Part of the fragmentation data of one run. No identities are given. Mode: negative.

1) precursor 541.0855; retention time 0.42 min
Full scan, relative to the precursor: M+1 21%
masses = [60.897,60.900,60.932,195.085,213.014,215.106,302.240,497.097]
heights = [15,19,10,12,67,73,13,100]

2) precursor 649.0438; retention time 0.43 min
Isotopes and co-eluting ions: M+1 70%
masses = [60.982,60.985,302.192,435.022,649.046]
heights = [14,10,14,20,100]

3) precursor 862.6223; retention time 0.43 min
masses = [79.110,188.105,213.013,217.906,217.927,450.263,506.809]
heights = [48,52,89,100,75,58,56]

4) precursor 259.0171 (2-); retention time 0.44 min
masses = [52.801,57.862,60.987,69.619,70.456,81.801,86.946,112.984,143.010,163.017,184.948,189.018,192.989,199.439,211.015,213.014,218.988,239.014,259.017]
heights = [1,1,2,1,1,1,1,2,9,1,1,2,1,1,3,23,2,6,100]

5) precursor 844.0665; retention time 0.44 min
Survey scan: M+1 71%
masses = [59.564,60.983,73.422,250.733]
heights = [39,100,38,48]

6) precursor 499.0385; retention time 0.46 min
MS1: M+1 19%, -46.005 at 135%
masses = [60.984,60.987,213.015,242.274,452.524,453.032,463.242]
heights = [41,29,29,20,24,100,19]

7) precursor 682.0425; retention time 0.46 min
masses = [74.012,102.860,217.968,280.154,281.254,304.137,453.033,682.042]
heights = [25,32,100,33,28,31,71,53]

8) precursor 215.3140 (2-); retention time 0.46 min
masses = [60.632,64.156,69.600,86.570,122.893,125.872,143.353,157.863,166.992,168.886,186.897,194.987,218.922,218.943]
heights = [11,9,9,8,94,100,9,32,15,16,92,22,14,14]

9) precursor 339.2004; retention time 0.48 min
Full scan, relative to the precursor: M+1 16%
masses = [136.051,183.011,217.160,217.186,318.984,339.200]
heights = [3,11,13,8,8,100]

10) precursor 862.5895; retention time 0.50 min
masses = [213.013,229.952]
heights = [100,88]

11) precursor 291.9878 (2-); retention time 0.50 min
masses = [60.689,62.132,77.964,99.318,153.999,159.792,162.747,194.145,217.327,228.025,228.051,251.050,291.987,297.263,302.260]
heights = [3,3,3,3,3,3,3,3,13,96,5,3,100,3,3]

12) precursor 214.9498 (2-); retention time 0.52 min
masses = [51.055,60.632,74.513,83.182,84.821,92.791,98.047,113.172,122.893,125.873,133.627,152.627,152.998,157.863,166.993,186.897,190.231,194.988,218.941,218.963,226.390]
heights = [9,18,11,11,11,13,10,10,100,49,11,10,10,19,26,81,10,26,16,17,11]

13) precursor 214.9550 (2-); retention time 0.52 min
masses = [51.395,53.244,53.247,53.805,60.441,60.630,61.580,63.230,111.221,122.893,125.873,157.863,166.992,168.886,186.898,194.988,197.116,218.934,218.957]
heights = [8,9,8,9,9,13,10,8,8,100,52,16,22,11,81,15,9,19,17]

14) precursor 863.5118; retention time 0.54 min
masses = [60.983,94.870,98.014,102.964,136.826,183.956,213.014,697.205]
heights = [73,30,35,30,35,31,100,35]

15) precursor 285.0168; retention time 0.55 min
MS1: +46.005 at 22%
masses = [57.939,217.883,257.021,264.989]
heights = [9,10,100,14]

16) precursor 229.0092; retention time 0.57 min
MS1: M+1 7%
masses = [229.009]
heights = [100]

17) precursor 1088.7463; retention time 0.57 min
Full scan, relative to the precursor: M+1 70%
masses = [139.954,140.080,143.118,155.082,160.007,197.129,256.205,302.189,323.153,706.197,1088.760]
heights = [42,33,61,52,32,92,45,100,35,51,49]

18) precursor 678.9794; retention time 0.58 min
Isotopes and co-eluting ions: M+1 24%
masses = [62.886,66.081,99.900,166.992,187.934,191.180,207.985,318.391]
heights = [19,18,21,100,18,21,20,19]

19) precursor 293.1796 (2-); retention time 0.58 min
masses = [59.164,60.691,69.355,71.610,92.165,92.995,96.959,103.842,125.810,140.330,193.159,217.298,229.028,242.986,256.731,293.179]
heights = [1,2,1,2,2,2,50,1,1,2,2,5,4,3,1,100]

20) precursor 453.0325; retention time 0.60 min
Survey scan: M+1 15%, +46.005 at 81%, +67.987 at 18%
masses = [52.055,60.900,92.995,143.010,213.014,215.097,273.953,279.154,451.273,453.034]
heights = [8,12,9,21,56,63,8,9,9,100]

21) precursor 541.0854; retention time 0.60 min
masses = [63.941,173.114,213.014,217.050,353.792,370.113,497.099]
heights = [10,11,62,53,12,14,100]

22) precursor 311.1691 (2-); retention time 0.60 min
masses = [60.704,97.965,113.952,136.908,143.596,178.859,183.011,184.020,213.390,217.045,290.987,311.169]
heights = [3,2,2,2,2,2,11,2,2,7,5,100]

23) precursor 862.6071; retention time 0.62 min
masses = [60.980,60.984,66.014,81.974,109.949,213.015,302.241,389.135,413.079]
heights = [54,100,52,59,49,94,79,59,50]

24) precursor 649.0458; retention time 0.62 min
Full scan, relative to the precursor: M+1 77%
masses = [60.980,60.983,69.988,156.029,374.654,389.137,435.024,550.263,649.046]
heights = [13,27,12,12,14,12,23,13,100]

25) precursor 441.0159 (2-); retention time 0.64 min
masses = [60.810,96.959,115.412,159.476,212.488,215.681,406.900,441.016]
heights = [11,9,6,5,6,38,6,100]

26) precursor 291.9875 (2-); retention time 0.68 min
masses = [217.169,228.025,252.777,291.988]
heights = [10,100,3,97]

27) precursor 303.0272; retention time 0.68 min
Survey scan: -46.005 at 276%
masses = [99.851,124.038,204.179,216.988,217.161,254.984,257.021,282.983]
heights = [14,11,12,22,51,14,100,20]

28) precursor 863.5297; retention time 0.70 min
masses = [60.982,90.050,176.007,190.050,190.072,211.954,213.014,299.065,302.233,350.966]
heights = [78,32,36,43,38,35,100,41,85,36]

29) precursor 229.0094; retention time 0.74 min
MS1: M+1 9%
masses = [229.009]
heights = [100]

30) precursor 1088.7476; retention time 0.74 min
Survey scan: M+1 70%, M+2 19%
masses = [143.119,155.082,174.099,197.129,213.012,256.204,282.181,299.209,706.202,1088.746]
heights = [60,61,29,100,33,35,41,35,41,55]

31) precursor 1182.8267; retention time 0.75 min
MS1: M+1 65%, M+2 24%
masses = [170.024,381.368,418.202,491.063,1070.201]
heights = [93,99,83,88,100]

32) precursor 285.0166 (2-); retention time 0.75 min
masses = [56.915,60.862,69.930,71.719,77.428,79.348,82.183,101.448,120.691,215.298,215.323,216.988,257.022,264.992,281.707]
heights = [8,16,9,8,8,7,7,10,9,39,23,9,100,11,9]

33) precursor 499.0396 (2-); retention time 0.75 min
masses = [51.910,55.339,60.859,60.862,73.723,108.263,179.813,215.300,453.033]
heights = [11,12,15,17,13,11,11,100,75]

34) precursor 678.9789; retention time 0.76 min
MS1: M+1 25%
masses = [58.955,138.887,166.991,171.816]
heights = [17,19,100,20]

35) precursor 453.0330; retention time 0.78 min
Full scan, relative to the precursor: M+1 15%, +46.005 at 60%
masses = [58.911,60.901,75.082,98.068,143.010,202.084,213.015,215.083,215.108,229.878,392.320,453.034]
heights = [9,19,9,7,20,7,41,18,51,8,8,100]

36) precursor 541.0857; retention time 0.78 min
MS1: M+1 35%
masses = [60.899,119.990,195.023,213.014,215.093,236.095,257.003,355.016,497.099,539.551]
heights = [26,13,12,80,100,11,14,14,84,12]

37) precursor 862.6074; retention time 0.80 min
masses = [60.984,145.127,213.013,231.791,302.238,430.813,720.361]
heights = [100,40,98,44,95,47,52]

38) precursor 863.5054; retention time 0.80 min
masses = [60.984,94.920,137.155,213.014,220.154,302.193,751.356]
heights = [96,57,54,94,56,100,59]

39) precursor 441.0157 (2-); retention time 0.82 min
masses = [60.668,95.986,96.959,99.830,108.157,157.005,217.917,378.108,427.044,441.016]
heights = [9,9,9,7,7,7,25,7,7,100]

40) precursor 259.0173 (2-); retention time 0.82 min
masses = [67.726,113.191,143.010,176.825,192.988,211.016,213.014,217.948,217.971,218.987,239.014,257.004,259.017]
heights = [1,1,8,1,3,2,26,2,2,1,5,1,100]

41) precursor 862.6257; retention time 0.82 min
masses = [60.983,161.800,213.015,236.067,289.199,302.186,338.120,698.368]
heights = [92,40,100,38,38,60,35,43]

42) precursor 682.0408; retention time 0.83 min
masses = [82.065,129.911,151.023,213.013,227.744,453.033,485.771,682.037]
heights = [57,45,55,81,57,100,58,86]

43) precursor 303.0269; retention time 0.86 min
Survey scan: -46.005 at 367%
masses = [167.821,216.989,217.161,257.022,282.981]
heights = [13,19,49,100,30]

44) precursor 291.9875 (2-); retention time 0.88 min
masses = [50.165,55.877,56.410,60.690,74.595,85.016,99.021,120.698,138.584,217.318,222.063,228.025,291.987]
heights = [3,3,3,5,3,3,3,3,3,12,3,100,96]

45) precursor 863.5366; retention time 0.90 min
masses = [60.984,110.896,213.014,471.572,525.629,562.387,766.458]
heights = [100,43,96,46,42,50,43]

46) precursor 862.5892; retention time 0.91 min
masses = [60.984,213.015,317.862,587.843]
heights = [100,95,67,74]

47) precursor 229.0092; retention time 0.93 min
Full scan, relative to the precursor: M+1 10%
masses = [229.009]
heights = [100]

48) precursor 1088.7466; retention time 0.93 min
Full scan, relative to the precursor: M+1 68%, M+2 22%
masses = [143.118,148.985,155.082,186.124,197.128,256.204,280.343,281.306,411.332,805.016,893.618,1088.745]
heights = [60,39,82,66,100,61,35,40,41,39,43,53]

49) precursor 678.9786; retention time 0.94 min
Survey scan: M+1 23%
masses = [60.983,92.068,116.133,142.919,145.001,166.992,410.045,483.463]
heights = [55,21,20,25,24,100,27,29]

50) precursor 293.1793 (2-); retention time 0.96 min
masses = [56.548,57.783,60.706,64.364,65.610,77.101,92.995,96.959,106.635,193.160,217.046,229.028,242.984,243.009,244.987,252.992,260.032,293.179]
heights = [2,2,2,2,2,2,2,54,2,3,7,5,2,2,2,2,2,100]

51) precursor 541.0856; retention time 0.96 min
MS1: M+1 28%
masses = [60.900,213.014,215.079,215.105,302.189,497.095,530.484]
heights = [28,67,74,32,21,100,15]

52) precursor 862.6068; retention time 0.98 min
masses = [121.835,192.805,213.014,302.236]
heights = [61,69,100,66]

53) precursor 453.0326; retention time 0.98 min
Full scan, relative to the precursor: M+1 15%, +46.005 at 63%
masses = [143.010,178.009,213.014,239.008,243.199,280.905,453.034]
heights = [20,8,62,9,10,9,100]

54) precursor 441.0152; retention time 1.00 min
masses = [60.986,102.087,228.157,237.759,287.039,441.015]
heights = [14,6,7,6,6,100]

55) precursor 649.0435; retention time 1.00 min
masses = [99.039,124.849,217.938,217.962,314.045,333.068,435.022,522.998,649.043]
heights = [17,16,32,58,18,17,35,18,100]

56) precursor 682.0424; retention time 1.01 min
masses = [60.984,72.879,165.021,213.014,453.032,649.465,682.041]
heights = [95,43,48,71,100,43,69]

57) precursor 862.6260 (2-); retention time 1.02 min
masses = [216.659,216.683,434.029,435.023,514.650,650.052,817.894,836.685]
heights = [64,100,39,85,38,49,39,41]

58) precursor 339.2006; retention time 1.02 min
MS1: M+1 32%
masses = [114.000,183.011,278.987,339.200]
heights = [3,8,4,100]

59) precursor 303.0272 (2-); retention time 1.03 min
masses = [53.034,60.699,83.003,184.973,215.285,215.303,215.321,216.988,217.147,257.021,262.993,282.977]
heights = [13,13,10,11,16,18,22,14,39,100,12,14]

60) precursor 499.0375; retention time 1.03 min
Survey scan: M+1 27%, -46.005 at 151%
masses = [89.076,91.039,107.891,213.015,257.183,453.031,460.128]
heights = [19,19,19,26,21,100,25]

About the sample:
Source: Mus musculus
Instrument: Thermo Q Exactive HF-X Orbitrap
This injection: method: reversed phase C18 lipidomics, positive/negative switching; strain: C57BL/6J; genotype: p53 K316P mutant; material: liver; extract: water/methanol/MTBE liquid-liquid partition; experimental factor(s): p53 K316P m/m
Study: p53 K316P mutation results in increased liver triglyceride levels and increased rates of de novo lipogenesis.
